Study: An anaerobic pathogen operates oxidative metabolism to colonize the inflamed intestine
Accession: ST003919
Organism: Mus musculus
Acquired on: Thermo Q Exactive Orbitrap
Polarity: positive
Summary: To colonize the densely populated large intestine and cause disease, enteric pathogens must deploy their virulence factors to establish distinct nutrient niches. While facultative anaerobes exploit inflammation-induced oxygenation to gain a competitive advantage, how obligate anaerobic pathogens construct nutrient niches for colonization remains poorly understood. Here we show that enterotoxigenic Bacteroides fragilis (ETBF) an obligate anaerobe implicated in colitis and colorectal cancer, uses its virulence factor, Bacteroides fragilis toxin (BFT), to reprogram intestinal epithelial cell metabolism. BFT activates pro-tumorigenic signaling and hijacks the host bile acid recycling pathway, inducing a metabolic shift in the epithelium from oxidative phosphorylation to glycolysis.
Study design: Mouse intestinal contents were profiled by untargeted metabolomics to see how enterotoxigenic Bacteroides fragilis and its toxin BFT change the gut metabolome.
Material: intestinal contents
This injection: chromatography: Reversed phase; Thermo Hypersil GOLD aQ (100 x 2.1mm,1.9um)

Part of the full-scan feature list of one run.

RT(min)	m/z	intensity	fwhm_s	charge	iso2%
1.16	180.1000	1.1e6	3	-	-
1.16	535.1994	1.0e6	3	-	-
1.16	479.1621	9.9e5	6	-	-
1.16	202.1075	9.5e5	3	-	-
1.16	232.1293	9.0e5	2	-	-
1.16	105.0679	8.9e5	1	-	-
1.16	282.0642	8.7e5	3	-	-
1.16	378.1506	8.7e5	3	-	-
1.16	301.1142	8.6e5	9	-	-
1.17	203.1027	5.4e6	2	-	-
1.17	219.0977	4.4e6	2	1	-
1.17	219.1340	4.2e6	2	1	-
1.17	446.1518	4.1e6	2	1	-
1.17	230.1136	4.0e6	2	-	-
1.17	233.1133	3.5e6	2	-	-
1.17	274.1033	3.3e6	2	1	-
1.17	449.1514	2.9e6	2	1	-
1.17	275.1237	2.7e6	2	-	-
1.17	264.1078	2.4e6	3	-	-
1.17	275.1349	1.3e6	2	-	-
1.17	186.1126	1.2e6	2	-	-
1.17	451.1670	1.1e6	3	-	-
1.17	190.1186	1.1e6	2	-	-
1.17	188.1157	1.0e6	2	-	-
1.17	348.1402	9.8e5	3	-	-
1.17	224.1394	9.8e5	4	-	-
1.17	166.1208	8.6e5	2	-	-
1.17	195.1235	8.4e5	2	-	-
1.17	130.0976	7.6e6	2	-	-
1.17	145.1337	4.0e6	2	1	-
1.17	301.1506	3.1e6	3	-	-
1.17	303.1550	2.6e6	2	-	-
1.17	359.1196	1.1e6	5	-	-
1.17	273.1193	9.8e5	3	-	-
1.17	112.0869	8.8e5	2	-	-
1.18	162.0762	6.2e6	3	1	-
1.18	130.0864	5.9e6	3	1	-
1.18	156.0656	4.3e6	3	-	-
1.18	244.1293	2.5e6	3	-	-
1.18	290.1346	2.3e6	3	-	-
